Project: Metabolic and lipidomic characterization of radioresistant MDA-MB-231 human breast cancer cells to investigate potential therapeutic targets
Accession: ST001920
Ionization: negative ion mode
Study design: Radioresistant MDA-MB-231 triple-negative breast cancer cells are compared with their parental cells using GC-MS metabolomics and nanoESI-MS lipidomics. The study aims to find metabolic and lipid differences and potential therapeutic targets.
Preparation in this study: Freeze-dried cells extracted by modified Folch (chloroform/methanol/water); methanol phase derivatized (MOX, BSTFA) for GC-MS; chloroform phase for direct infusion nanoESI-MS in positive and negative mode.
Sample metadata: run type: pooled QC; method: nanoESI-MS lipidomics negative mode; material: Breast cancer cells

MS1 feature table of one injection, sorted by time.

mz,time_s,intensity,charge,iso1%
821.5,102,3.0e3,-,-
611.0,102,7.2e3,-,-
761.3,102,6.9e3,1,68
587.9,102,5.5e3,-,-
552.1,102,3.7e3,-,-
507.1,102,3.0e3,-,-
745.6,102,2.9e3,-,-
578.1,102,6.5e3,1,42
592.1,102,6.0e3,-,-
534.4,102,5.4e3,-,-
883.6,102,4.1e3,-,-
533.1,102,4.0e3,-,-
642.1,102,3.9e3,-,-
758.7,102,3.4e3,-,-
751.5,102,3.2e3,-,-
889.6,102,2.9e3,-,-
615.9,102,7.4e3,1,52
810.2,102,5.1e3,-,-
750.8,102,3.4e3,-,-
640.0,103,3.6e3,-,-
774.4,103,3.5e3,-,-
816.4,103,2.8e3,-,-
568.5,103,5.2e3,-,-
510.7,103,4.1e3,-,-
569.1,103,3.4e3,-,-
590.0,103,5.9e3,-,-
556.9,103,5.2e3,-,-
551.1,103,4.1e3,-,-
806.7,103,3.8e3,-,-
861.8,103,3.8e3,1,48
836.1,103,3.7e3,-,-
766.7,103,3.5e3,1,60
846.3,103,3.3e3,-,-
590.6,103,3.2e3,-,-
864.4,103,2.8e3,-,-
567.0,103,7.2e3,-,-
595.1,103,6.5e3,-,-
558.6,103,5.6e3,-,-
596.6,103,4.7e3,-,-
510.0,103,4.0e3,-,-
1042.5,103,3.3e3,-,-
812.4,103,3.3e3,-,-
615.4,103,4.9e3,-,-
783.5,103,3.2e3,-,-
556.2,103,2.9e3,-,-
582.3,103,6.8e3,-,-
790.5,103,5.6e3,1,47
774.1,103,4.0e3,-,-
580.4,103,3.9e3,-,-
656.3,103,3.3e3,-,-
721.5,103,3.1e3,-,-
596.1,103,7.0e3,-,-
836.4,103,4.2e3,-,-
1041.7,103,3.6e3,-,-
593.2,103,3.3e3,-,-
512.1,103,3.1e3,-,-
1087.2,103,3.0e3,-,-
550.1,103,5.4e3,-,-
590.9,103,4.2e3,-,-
552.5,103,3.6e3,-,-
626.3,103,3.2e3,-,-
508.2,103,3.0e3,-,-
812.6,103,3.0e3,-,-
630.1,103,2.9e3,-,-
1059.4,103,2.8e3,-,-
509.0,104,6.4e3,-,-
1014.7,104,3.8e3,-,-
533.3,104,3.5e3,-,-
1069.9,104,2.9e3,-,-
507.2,104,2.8e3,-,-
757.8,104,5.0e3,-,-
597.2,104,4.2e3,-,-
792.5,104,3.9e3,-,-
789.6,104,5.9e3,-,-
819.5,104,5.0e3,1,58
580.1,104,4.7e3,-,-
534.2,104,4.2e3,-,-
864.6,104,3.9e3,-,-
540.1,104,3.8e3,-,-
886.3,104,3.8e3,-,-
597.9,104,3.5e3,-,-
791.4,104,3.3e3,-,-
745.6,104,3.0e3,-,-
1014.4,104,3.0e3,-,-
748.6,104,6.3e3,-,-
558.6,104,7.1e3,-,-
808.0,104,7.1e3,-,-
606.6,104,5.0e3,-,-
762.1,104,3.9e3,-,-
599.1,104,3.6e3,-,-
744.6,104,2.9e3,-,-
816.5,104,2.8e3,-,-
807.2,104,4.9e3,-,-
577.3,104,4.0e3,-,-
1062.2,104,3.1e3,-,-
1060.5,104,3.1e3,-,-
764.5,104,3.0e3,-,-
624.4,104,2.9e3,-,-
534.2,104,5.0e3,-,-
550.5,104,3.8e3,-,-
1062.7,104,3.4e3,-,-
1037.6,104,2.9e3,-,-
749.5,104,3.9e3,-,-
758.9,104,3.9e3,-,-
776.5,104,3.5e3,-,-
1039.8,104,3.3e3,-,-
628.2,104,2.9e3,-,-
886.6,105,5.9e3,-,-
718.7,105,5.5e3,-,-
612.5,105,5.4e3,-,-
576.3,105,4.5e3,-,-
1065.9,105,4.2e3,-,-
806.5,105,4.0e3,-,-
750.6,105,3.9e3,-,-
751.6,105,3.2e3,-,-
766.4,105,3.0e3,-,-
846.5,105,2.8e3,-,-
818.4,105,6.7e3,-,-
561.7,105,6.4e3,-,-
614.0,105,4.7e3,-,-
887.6,105,6.8e3,-,-
590.3,105,4.3e3,-,-
775.6,105,4.1e3,-,-
719.6,105,4.1e3,-,-
790.4,105,5.5e3,1,59
558.0,105,4.2e3,-,-
784.5,105,3.7e3,-,-
805.5,105,3.5e3,-,-
1013.8,105,2.8e3,-,-
807.6,105,6.9e3,-,-
748.5,105,5.7e3,1,42
600.2,105,4.2e3,1,52
722.5,105,3.5e3,1,57
833.4,105,3.5e3,-,-
834.8,105,3.4e3,-,-
622.2,105,3.1e3,-,-
835.0,105,2.9e3,-,-
758.2,105,6.8e3,-,-
511.3,105,5.6e3,-,-
538.3,105,5.1e3,-,-
600.0,105,4.5e3,1,49
589.1,105,4.3e3,-,-
1065.0,105,3.5e3,-,-
607.2,105,5.0e3,-,-
748.0,105,4.9e3,-,-
888.6,105,4.4e3,-,-
631.1,105,3.8e3,-,-
746.5,105,3.2e3,-,-
883.6,105,3.2e3,-,-
580.2,106,5.5e3,-,-
1012.5,106,3.9e3,-,-
831.7,106,3.5e3,-,-
1036.8,106,3.2e3,-,-
587.4,106,7.3e3,-,-
607.9,106,6.7e3,-,-
836.4,106,3.7e3,-,-
636.6,106,2.9e3,-,-
616.0,106,6.6e3,-,-
556.6,106,4.6e3,-,-
810.1,106,4.4e3,-,-
590.9,106,4.3e3,-,-
613.5,106,4.1e3,-,-
775.7,106,3.9e3,-,-
556.3,106,3.9e3,-,-
883.5,106,3.3e3,-,-
1063.8,106,2.9e3,-,-
719.7,106,2.8e3,-,-
535.7,106,5.9e3,-,-
550.1,106,5.1e3,-,-
552.2,106,5.1e3,1,55
593.5,106,4.9e3,-,-
776.6,106,4.0e3,-,-
611.3,106,7.3e3,-,-
568.5,106,6.0e3,-,-
511.0,106,6.0e3,-,-
583.7,106,5.8e3,-,-
580.5,106,4.3e3,-,-
1013.5,106,3.8e3,-,-
593.2,106,3.8e3,-,-
601.0,106,3.5e3,-,-
1041.7,106,3.4e3,-,-
578.1,106,7.1e3,-,-
748.6,106,5.5e3,-,-
784.2,106,4.5e3,-,-
569.3,106,4.5e3,-,-
598.9,106,3.7e3,-,-
1038.7,106,3.2e3,-,-
838.6,106,3.1e3,-,-
624.2,106,3.0e3,-,-
595.2,106,6.4e3,-,-
886.6,106,7.0e3,-,-
606.9,106,6.1e3,-,-
834.3,106,4.4e3,-,-
834.7,106,4.2e3,-,-
633.1,106,4.0e3,-,-
510.3,106,3.6e3,-,-
597.7,106,3.2e3,-,-
634.8,106,3.0e3,-,-
590.0,107,5.8e3,-,-
560.5,107,5.1e3,-,-
